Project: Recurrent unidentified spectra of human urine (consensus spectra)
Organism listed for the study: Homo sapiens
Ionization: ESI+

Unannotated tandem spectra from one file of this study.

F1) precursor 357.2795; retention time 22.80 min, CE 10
134.0361 -> 1
136.9610 -> 1
161.1333 -> 1
220.9354 -> 3
221.1540 -> 1
258.8145 -> 1
260.0349 -> 1
275.2022 -> 2
288.9228 -> 4
301.1012 -> 1
315.8423 -> 3
315.9057 -> 1
316.8534 -> 2
333.8531 -> 9
333.8767 -> 2
339.2715 -> 3
339.2951 -> 1
357.2800 -> 100

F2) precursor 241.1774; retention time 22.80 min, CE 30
89.0589 -> 4
114.0654 -> 3
114.9708 -> 12
131.9736 -> 4
137.9869 -> 4
149.9842 -> 3
158.9273 -> 3
173.0003 -> 2
176.9380 -> 6
176.9715 -> 3
177.9794 -> 2
194.9486 -> 5
194.9821 -> 2
196.0969 -> 2
199.9543 -> 2
199.9964 -> 4
224.1028 -> 2
241.1774 -> 100

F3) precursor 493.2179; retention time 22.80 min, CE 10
68.0838 -> 2
195.7879 -> 3
206.8613 -> 4
303.3594 -> 3
320.2057 -> 4
331.3158 -> 3
341.2985 -> 2
369.3234 -> 4
387.2288 -> 3
407.1627 -> 3
493.2175 -> 100

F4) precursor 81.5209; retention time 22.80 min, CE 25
54.0341 -> 3
56.9650 -> 100
79.0182 -> 5

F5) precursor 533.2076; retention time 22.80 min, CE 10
65.9309 -> 5
66.9060 -> 3
91.0582 -> 5
126.9521 -> 3
137.9181 -> 3
186.8317 -> 5
234.7563 -> 5
258.0775 -> 5
325.2469 -> 5
393.0937 -> 5
394.8498 -> 5
421.7116 -> 5
473.1864 -> 10
496.7614 -> 6
498.8409 -> 4
505.2145 -> 7
531.2360 -> 5
533.2067 -> 100

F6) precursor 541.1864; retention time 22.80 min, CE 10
541.1862 -> 100

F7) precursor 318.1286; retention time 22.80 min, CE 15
161.1327 -> 17
253.8470 -> 3
253.8973 -> 3
254.8448 -> 4
254.8952 -> 3
276.8994 -> 4
277.0066 -> 6
277.1022 -> 4
277.1478 -> 4
294.9098 -> 5
295.0173 -> 4
295.0908 -> 15
295.1124 -> 61
295.1590 -> 6
313.1230 -> 100
318.1283 -> 94

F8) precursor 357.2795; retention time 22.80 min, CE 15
80.9479 -> 3
83.0585 -> 2
175.1486 -> 4
195.1378 -> 3
220.9349 -> 3
221.1533 -> 2
229.1952 -> 2
243.2103 -> 3
247.1705 -> 3
261.1857 -> 3
288.9226 -> 5
310.9002 -> 3
315.8423 -> 10
333.8523 -> 13
335.4053 -> 3
339.2717 -> 3
347.2788 -> 2
357.2795 -> 100

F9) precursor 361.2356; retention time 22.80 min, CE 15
72.9674 -> 1
80.9479 -> 3
82.9451 -> 2
90.9770 -> 1
93.9561 -> 1
161.0654 -> 1
171.9171 -> 1
199.1936 -> 1
220.9346 -> 5
232.9283 -> 3
236.2697 -> 1
269.2096 -> 1
283.2672 -> 1
285.7852 -> 1
289.0685 -> 1
338.9110 -> 2
352.9354 -> 1
361.2356 -> 100

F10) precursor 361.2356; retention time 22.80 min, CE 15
63.0755 -> 1
80.9478 -> 2
85.1188 -> 1
88.9632 -> 1
157.8779 -> 1
207.0522 -> 1
214.9180 -> 2
220.9346 -> 4
227.2270 -> 1
232.9282 -> 3
275.2215 -> 1
302.7471 -> 1
319.0614 -> 1
320.9010 -> 2
338.1045 -> 3
338.9137 -> 1
357.1589 -> 1
361.2353 -> 100

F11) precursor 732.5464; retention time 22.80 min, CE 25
57.0295 -> 9
59.0451 -> 100
89.0558 -> 10
99.0767 -> 7
101.0923 -> 5
115.0717 -> 13
117.0873 -> 90
133.0823 -> 11
157.1188 -> 4
175.1295 -> 33
177.1088 -> 4
233.1716 -> 9

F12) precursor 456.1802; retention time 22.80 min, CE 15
125.9185 -> 2
129.9977 -> 4
163.0063 -> 3
208.0018 -> 22
285.0171 -> 2
379.9905 -> 4
412.8811 -> 3
422.7918 -> 5
456.1801 -> 100

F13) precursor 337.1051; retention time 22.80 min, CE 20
80.9479 -> 1
103.0754 -> 1
249.8520 -> 1
272.8666 -> 3
290.8766 -> 1
308.9003 -> 5
337.1051 -> 100

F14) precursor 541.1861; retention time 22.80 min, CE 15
58.8889 -> 1
106.9796 -> 1
118.8438 -> 1
126.1606 -> 1
128.1642 -> 1
130.0580 -> 1
172.2140 -> 1
251.1023 -> 6
287.2546 -> 1
314.1360 -> 1
319.9142 -> 1
330.8419 -> 1
352.7422 -> 1
473.1978 -> 4
483.5170 -> 1
513.1592 -> 1
523.4625 -> 1
541.1858 -> 100

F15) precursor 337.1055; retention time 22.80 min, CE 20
68.9749 -> 2
107.0075 -> 2
110.0827 -> 2
113.8865 -> 2
143.1396 -> 1
178.2258 -> 4
192.0396 -> 2
209.1637 -> 2
229.0858 -> 2
254.8547 -> 3
272.8669 -> 10
299.6710 -> 2
308.9009 -> 9
337.1055 -> 100

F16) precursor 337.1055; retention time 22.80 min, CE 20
61.0277 -> 2
62.8864 -> 1
75.0108 -> 1
78.9490 -> 1
80.9481 -> 2
92.8737 -> 2
117.8403 -> 2
254.8554 -> 2
258.1326 -> 2
262.8846 -> 2
272.8665 -> 6
273.8659 -> 3
290.8766 -> 2
295.8828 -> 2
308.9005 -> 6
326.9120 -> 3
333.9468 -> 2
337.1054 -> 100

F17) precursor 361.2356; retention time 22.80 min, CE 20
69.9704 -> 1
80.9480 -> 4
82.9451 -> 2
90.9768 -> 2
201.2266 -> 1
214.9178 -> 2
220.9347 -> 3
232.9284 -> 5
236.8173 -> 1
278.9093 -> 1
302.6813 -> 1
316.9503 -> 1
320.9011 -> 2
323.2703 -> 1
325.7321 -> 1
349.1175 -> 1
357.4436 -> 1
361.2357 -> 100

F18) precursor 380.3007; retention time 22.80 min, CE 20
60.9358 -> 3
80.9478 -> 7
82.9449 -> 4
87.0440 -> 4
90.9766 -> 7
103.0755 -> 100
161.8237 -> 3
177.7869 -> 4
181.1540 -> 3
205.0384 -> 3
237.0788 -> 3
250.1779 -> 4
290.7857 -> 4
296.2864 -> 3
333.9642 -> 4
357.2486 -> 23
363.0181 -> 3
380.3032 -> 6

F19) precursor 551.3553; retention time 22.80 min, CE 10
551.3551 -> 100

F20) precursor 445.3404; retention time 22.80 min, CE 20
57.0683 -> 2
80.9478 -> 7
90.9767 -> 5
164.0517 -> 2
203.9682 -> 2
214.9180 -> 11
224.9076 -> 2
228.9988 -> 3
232.9284 -> 17
239.9047 -> 2
250.9388 -> 5
256.9053 -> 3
286.2560 -> 2
363.8463 -> 4
380.8596 -> 3
381.8566 -> 6
439.8428 -> 4
445.3404 -> 100

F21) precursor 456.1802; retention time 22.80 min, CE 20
78.0329 -> 4
80.9479 -> 7
174.0139 -> 9
174.7903 -> 5
208.0017 -> 91
233.2400 -> 4
306.1414 -> 5
311.0806 -> 7
441.6960 -> 4
456.1795 -> 100

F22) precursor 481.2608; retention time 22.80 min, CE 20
51.9122 -> 2
53.0756 -> 1
95.0752 -> 3
136.9256 -> 2
164.9214 -> 3
176.9953 -> 3
178.2122 -> 2
265.9188 -> 2
278.8137 -> 3
301.8768 -> 3
350.8931 -> 4
454.7482 -> 3
481.2630 -> 100

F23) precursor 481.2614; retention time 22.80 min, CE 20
73.0390 -> 4
76.9903 -> 3
80.9478 -> 10
90.9767 -> 5
133.0862 -> 5
142.9767 -> 4
220.9349 -> 7
241.9982 -> 5
245.8392 -> 5
248.1637 -> 4
262.9233 -> 5
300.9155 -> 10
319.8857 -> 7
332.2518 -> 4
342.9024 -> 5
350.8922 -> 10
434.8656 -> 7
481.2617 -> 100

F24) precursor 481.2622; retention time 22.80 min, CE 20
53.8956 -> 3
90.9766 -> 5
138.1458 -> 3
220.9335 -> 3
232.2885 -> 4
243.7729 -> 3
247.0827 -> 4
260.1889 -> 3
262.9225 -> 4
289.3149 -> 4
301.8754 -> 8
328.2189 -> 4
350.8938 -> 10
412.8635 -> 4
434.8684 -> 5
435.1546 -> 4
452.8747 -> 4
481.2622 -> 100

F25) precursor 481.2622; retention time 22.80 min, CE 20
80.9479 -> 7
101.0699 -> 4
114.1516 -> 5
188.9283 -> 3
207.7978 -> 4
209.9722 -> 3
220.9337 -> 6
264.1729 -> 6
294.9084 -> 4
300.9156 -> 7
319.8852 -> 7
342.9025 -> 6
345.0509 -> 5
345.3979 -> 4
350.8925 -> 8
356.1816 -> 5
435.7359 -> 4
481.2618 -> 100

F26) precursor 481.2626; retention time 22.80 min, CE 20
80.9479 -> 4
90.9765 -> 4
100.9061 -> 3
161.9769 -> 3
178.2285 -> 7
235.9839 -> 3
282.9049 -> 9
301.8755 -> 8
325.9203 -> 3
326.2202 -> 3
349.6866 -> 3
350.8922 -> 9
368.8289 -> 3
375.8665 -> 4
437.7016 -> 3
458.1688 -> 4
467.8663 -> 4
481.2621 -> 100

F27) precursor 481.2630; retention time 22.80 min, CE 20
161.8880 -> 3
164.8271 -> 4
177.9113 -> 2
301.8765 -> 7
306.1235 -> 3
334.9882 -> 3
339.4201 -> 3
341.6530 -> 4
350.8930 -> 5
358.9790 -> 4
481.2629 -> 100

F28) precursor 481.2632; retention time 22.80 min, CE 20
57.9598 -> 2
96.0737 -> 2
131.1708 -> 1
152.1569 -> 3
178.1704 -> 3
178.2257 -> 4
231.9469 -> 3
252.8434 -> 3
277.0520 -> 3
301.8766 -> 3
338.3372 -> 3
433.8642 -> 3
438.2157 -> 3
451.3580 -> 3
481.2630 -> 100

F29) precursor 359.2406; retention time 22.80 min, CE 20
359.2407 -> 100

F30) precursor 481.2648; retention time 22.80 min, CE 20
80.9480 -> 5
90.9766 -> 9
132.9414 -> 3
140.1811 -> 4
149.9090 -> 5
301.8761 -> 16
319.8856 -> 6
326.0234 -> 5
350.8924 -> 8
377.8770 -> 3
412.8637 -> 7
458.1689 -> 7
481.2617 -> 100

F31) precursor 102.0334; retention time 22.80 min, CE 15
56.9651 -> 4
61.0399 -> 100

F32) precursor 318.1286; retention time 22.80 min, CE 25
161.1327 -> 13
251.1226 -> 3
277.0066 -> 4
277.1015 -> 11
295.0180 -> 4
295.0913 -> 13
295.1124 -> 100
313.1232 -> 64
318.1281 -> 13

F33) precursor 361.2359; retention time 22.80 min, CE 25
65.0722 -> 1
80.9478 -> 4
86.9447 -> 1
90.9768 -> 2
110.0982 -> 1
149.1821 -> 1
205.0210 -> 1
206.9280 -> 1
214.9178 -> 2
227.0460 -> 1
232.9291 -> 3
255.0739 -> 1
297.8838 -> 2
320.9002 -> 2
335.3145 -> 1
343.2271 -> 2
352.4081 -> 1
361.2357 -> 100

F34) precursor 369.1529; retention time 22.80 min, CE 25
193.1203 -> 74
199.0220 -> 3
208.0975 -> 3
232.9285 -> 3
283.1335 -> 3
352.0735 -> 3
369.1526 -> 100

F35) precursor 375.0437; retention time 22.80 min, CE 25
51.8981 -> 3
75.8991 -> 2
123.9281 -> 3
204.9341 -> 5
222.9443 -> 10
245.9594 -> 4
255.2325 -> 14
288.0388 -> 5
331.0530 -> 4
336.6567 -> 2
337.0635 -> 8
337.7674 -> 2
349.0645 -> 32
349.9980 -> 3
372.0796 -> 15
375.0437 -> 100

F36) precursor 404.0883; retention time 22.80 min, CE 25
214.9180 -> 14
228.0562 -> 9
232.9289 -> 24
246.0661 -> 27
274.0615 -> 21
284.0821 -> 7
288.0772 -> 100
300.0774 -> 30
316.0736 -> 12
324.1713 -> 71
328.0728 -> 23
330.0892 -> 6
340.0724 -> 6
344.0682 -> 8
346.0835 -> 10
358.0835 -> 11
374.0800 -> 10
404.0888 -> 83

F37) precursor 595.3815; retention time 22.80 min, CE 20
595.3814 -> 100

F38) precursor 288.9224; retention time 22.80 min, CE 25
80.9479 -> 5
90.9768 -> 100
106.0862 -> 3
178.2273 -> 5
190.0455 -> 6
208.0560 -> 5
219.8978 -> 5
220.9347 -> 74
224.8965 -> 4
224.9714 -> 3
228.9984 -> 6
230.9928 -> 8
237.9084 -> 12
247.8927 -> 3
262.9531 -> 6

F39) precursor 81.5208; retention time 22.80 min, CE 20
56.9650 -> 100
70.0128 -> 7
79.0182 -> 23

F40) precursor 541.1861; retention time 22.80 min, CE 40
251.1023 -> 100
473.1985 -> 11

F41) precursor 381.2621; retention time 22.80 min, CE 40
80.9480 -> 12
84.9599 -> 7
102.9707 -> 3
127.0368 -> 9
129.0527 -> 11
171.0632 -> 100
173.0790 -> 21
175.8194 -> 3
196.9007 -> 3
204.9343 -> 4
206.9291 -> 4
232.9291 -> 7
284.3228 -> 3
304.9916 -> 3
319.2242 -> 3
326.8680 -> 3
381.2619 -> 86

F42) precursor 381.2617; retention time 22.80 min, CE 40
80.9482 -> 13
84.9599 -> 5
85.0261 -> 5
95.0857 -> 3
127.0369 -> 15
129.0525 -> 18
136.0488 -> 3
171.0631 -> 62
173.0788 -> 14
178.2270 -> 12
204.9331 -> 4
214.9173 -> 3
299.1362 -> 3
317.1457 -> 7
319.2249 -> 5
321.2403 -> 4
378.8752 -> 3
381.2617 -> 100

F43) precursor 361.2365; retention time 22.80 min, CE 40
64.9071 -> 3
80.9480 -> 5
84.9599 -> 6
91.9780 -> 4
158.9282 -> 4
168.9706 -> 3
176.9388 -> 9
186.9228 -> 4
200.0781 -> 2
204.9338 -> 4
206.9296 -> 4
214.9183 -> 6
232.9291 -> 7
246.8730 -> 4
292.8778 -> 4
338.9118 -> 5
361.2355 -> 100

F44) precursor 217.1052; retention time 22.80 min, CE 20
217.1051 -> 100

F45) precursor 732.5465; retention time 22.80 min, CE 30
57.0294 -> 9
59.0450 -> 100
87.0401 -> 3
89.0558 -> 11
99.0765 -> 5
115.0715 -> 9
117.0872 -> 50
133.0822 -> 7
175.1293 -> 10

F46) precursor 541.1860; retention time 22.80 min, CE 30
251.1023 -> 100
473.1979 -> 24
491.2088 -> 5
541.1843 -> 5

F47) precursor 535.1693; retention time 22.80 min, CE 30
80.9480 -> 1
251.1021 -> 2
288.0432 -> 1
289.0457 -> 1
329.0458 -> 1
349.0641 -> 1
399.0970 -> 1
489.1122 -> 1
535.1690 -> 100

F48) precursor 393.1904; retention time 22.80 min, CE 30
80.9478 -> 44
82.9449 -> 24
90.9768 -> 17
173.0787 -> 17
211.0252 -> 14
217.1051 -> 33
221.0093 -> 12
226.9976 -> 21
228.9983 -> 33
229.0358 -> 12
229.9955 -> 23
230.9943 -> 13
232.9284 -> 14
243.1008 -> 100
272.9964 -> 15
291.0067 -> 15
346.9260 -> 13
375.1812 -> 19

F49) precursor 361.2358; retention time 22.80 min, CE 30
80.9480 -> 4
82.9451 -> 1
90.9768 -> 5
154.8873 -> 1
158.9621 -> 1
160.1601 -> 1
178.2243 -> 2
184.8891 -> 1
194.8964 -> 1
214.9178 -> 2
225.1767 -> 1
232.9287 -> 4
247.1177 -> 1
274.8681 -> 2
293.9815 -> 1
320.9012 -> 3
334.4055 -> 1
361.2354 -> 100

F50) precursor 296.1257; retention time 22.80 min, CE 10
214.9175 -> 3
232.9281 -> 3
250.9386 -> 1
254.9974 -> 1
255.9440 -> 1
256.2634 -> 1
296.1257 -> 100

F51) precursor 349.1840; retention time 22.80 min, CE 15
349.1837 -> 100

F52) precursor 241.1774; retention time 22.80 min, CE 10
159.9685 -> 1
176.9718 -> 1
241.1774 -> 100

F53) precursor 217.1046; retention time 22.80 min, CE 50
55.9336 -> 100
56.9640 -> 7
60.0436 -> 5
72.9364 -> 19
74.9301 -> 9
89.9392 -> 5
90.9470 -> 25
104.9866 -> 14
107.9498 -> 5
113.9631 -> 8
114.9710 -> 50
118.9421 -> 6
131.9738 -> 7
132.9816 -> 7
135.9449 -> 6
136.9527 -> 5
137.9870 -> 8
148.9766 -> 8

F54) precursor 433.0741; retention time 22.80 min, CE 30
89.0592 -> 7
112.0752 -> 10
133.0854 -> 4
215.0701 -> 4
300.1591 -> 4
312.0905 -> 20
328.0854 -> 6
330.1011 -> 100
331.1046 -> 12
346.0959 -> 5
348.1117 -> 48
349.1152 -> 5
353.1171 -> 12
371.1274 -> 5
392.0473 -> 10
410.0580 -> 25
428.0688 -> 5
433.0745 -> 3

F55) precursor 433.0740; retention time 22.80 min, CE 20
89.0590 -> 5
112.0749 -> 6
133.0853 -> 6
300.1592 -> 5
312.0906 -> 4
328.0853 -> 3
330.1010 -> 20
346.0959 -> 3
348.1116 -> 11
392.0474 -> 31
393.0505 -> 4
410.0580 -> 100
411.0613 -> 12
415.2532 -> 3
428.0685 -> 31
429.0718 -> 4
433.0742 -> 12

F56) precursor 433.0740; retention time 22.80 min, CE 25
89.0590 -> 11
112.0749 -> 10
133.0852 -> 10
300.1591 -> 6
312.0902 -> 16
328.0853 -> 9
330.1010 -> 82
331.1043 -> 9
346.0960 -> 8
348.1116 -> 50
349.1152 -> 5
353.1169 -> 11
371.1277 -> 6
392.0473 -> 32
410.0579 -> 100
411.0613 -> 13
428.0686 -> 26
433.0741 -> 12

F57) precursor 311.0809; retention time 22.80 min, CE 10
246.9055 -> 1
247.9040 -> 2
265.9148 -> 2
270.9189 -> 1
283.1706 -> 2
287.8429 -> 2
288.8408 -> 1
288.9288 -> 3
293.2118 -> 1
311.0807 -> 100

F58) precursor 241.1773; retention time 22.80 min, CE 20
89.0591 -> 1
114.0658 -> 1
159.9684 -> 1
176.9379 -> 1
176.9717 -> 1
177.9787 -> 1
224.1031 -> 1
241.1773 -> 100

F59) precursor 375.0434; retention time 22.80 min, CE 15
290.0543 -> 1
334.0443 -> 3
375.0433 -> 100

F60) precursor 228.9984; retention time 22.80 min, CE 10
80.9478 -> 1
175.1481 -> 1
187.9764 -> 2
188.0211 -> 6
188.0498 -> 1
193.1587 -> 1
198.9876 -> 3
202.9826 -> 4
205.9870 -> 2
205.9997 -> 1
206.0317 -> 7
211.0254 -> 2
216.9982 -> 1
228.9982 -> 100

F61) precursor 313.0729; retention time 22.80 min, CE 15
91.0544 -> 2
141.9587 -> 2
149.0234 -> 2
230.8902 -> 9
248.9009 -> 25
266.9114 -> 5
267.1748 -> 1
270.9140 -> 2
271.9147 -> 4
277.0962 -> 1
289.8406 -> 3
290.1436 -> 1
290.8386 -> 2
295.1679 -> 1
308.1537 -> 1
308.9002 -> 4
313.0727 -> 100

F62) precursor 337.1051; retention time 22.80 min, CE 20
80.9480 -> 9
90.9768 -> 1
103.0752 -> 4
173.0783 -> 4
178.2256 -> 1
217.0429 -> 2
254.8553 -> 1
255.8744 -> 5
268.9843 -> 4
269.0015 -> 2
272.8657 -> 6
290.9682 -> 8
291.9665 -> 1
308.9000 -> 10
308.9796 -> 5
309.9751 -> 1
319.2451 -> 2
337.1047 -> 100

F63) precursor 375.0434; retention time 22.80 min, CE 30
158.9281 -> 2
176.9387 -> 2
178.2269 -> 1
186.9228 -> 6
204.9337 -> 9
222.9438 -> 2
227.9498 -> 1
255.2321 -> 3
256.2364 -> 1
295.0164 -> 1
319.0535 -> 6
321.0686 -> 1
331.0533 -> 15
331.9884 -> 2
337.0641 -> 5
349.0641 -> 15
349.9996 -> 2
375.0432 -> 100

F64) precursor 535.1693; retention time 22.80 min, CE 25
251.1021 -> 2
289.0473 -> 1
329.0451 -> 1
330.0485 -> 1
494.1705 -> 1
535.1690 -> 100

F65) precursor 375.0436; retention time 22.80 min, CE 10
334.0444 -> 4
375.0435 -> 100

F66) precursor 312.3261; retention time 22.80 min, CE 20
80.9480 -> 1
91.0544 -> 1
238.9165 -> 1
248.9008 -> 8
265.9142 -> 5
266.1624 -> 2
266.9113 -> 19
271.9167 -> 4
277.0963 -> 3
284.1535 -> 2
284.1731 -> 4
284.9218 -> 2
288.9289 -> 10
289.9275 -> 8
302.1644 -> 2
306.9390 -> 2
307.1692 -> 1
312.3265 -> 100

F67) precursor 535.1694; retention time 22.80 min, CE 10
329.0457 -> 1
330.0485 -> 1
494.1698 -> 3
535.1690 -> 100

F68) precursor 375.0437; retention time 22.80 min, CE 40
158.9283 -> 73
176.9387 -> 85
186.9232 -> 38
194.9493 -> 15
204.9337 -> 70
219.1061 -> 18
237.1167 -> 20
277.0064 -> 40
295.0171 -> 32
303.0587 -> 32
319.0535 -> 59
321.0690 -> 24
331.0537 -> 94
331.9886 -> 18
337.0643 -> 50
349.0642 -> 81
349.9993 -> 19
375.0433 -> 100

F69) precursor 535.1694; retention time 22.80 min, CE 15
329.0455 -> 2
330.0482 -> 2
467.0851 -> 1
494.1708 -> 2
535.1689 -> 100

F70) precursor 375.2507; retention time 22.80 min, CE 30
126.0210 -> 2
178.2286 -> 1
249.1092 -> 2
296.1251 -> 3
375.2504 -> 100

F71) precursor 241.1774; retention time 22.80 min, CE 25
89.0588 -> 1
90.0622 -> 1
114.0654 -> 1
114.9708 -> 2
131.9735 -> 1
137.9868 -> 1
158.9272 -> 1
159.9683 -> 1
176.9380 -> 1
176.9716 -> 1
177.9791 -> 1
194.9486 -> 1
194.9823 -> 1
199.9963 -> 1
200.9947 -> 1
217.9975 -> 1
219.0479 -> 1
241.1773 -> 100

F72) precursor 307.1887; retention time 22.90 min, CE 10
61.0922 -> 1
90.9768 -> 2
238.9079 -> 1
242.8685 -> 1
260.8785 -> 3
261.8781 -> 2
265.8856 -> 1
278.8916 -> 2
279.8885 -> 1
283.8073 -> 1
283.8751 -> 3
283.8965 -> 4
284.8751 -> 2
284.8947 -> 3
301.8825 -> 1
301.9075 -> 1
302.9041 -> 1
307.1885 -> 100

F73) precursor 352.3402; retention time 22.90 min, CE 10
114.0664 -> 2
232.9287 -> 4
311.0809 -> 63
311.3133 -> 3
312.0841 -> 5
328.8567 -> 3
329.0914 -> 18
329.3241 -> 26
329.9221 -> 3
352.3403 -> 100

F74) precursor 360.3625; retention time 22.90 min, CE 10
126.0215 -> 1
278.1748 -> 2
319.1946 -> 2
360.3623 -> 100
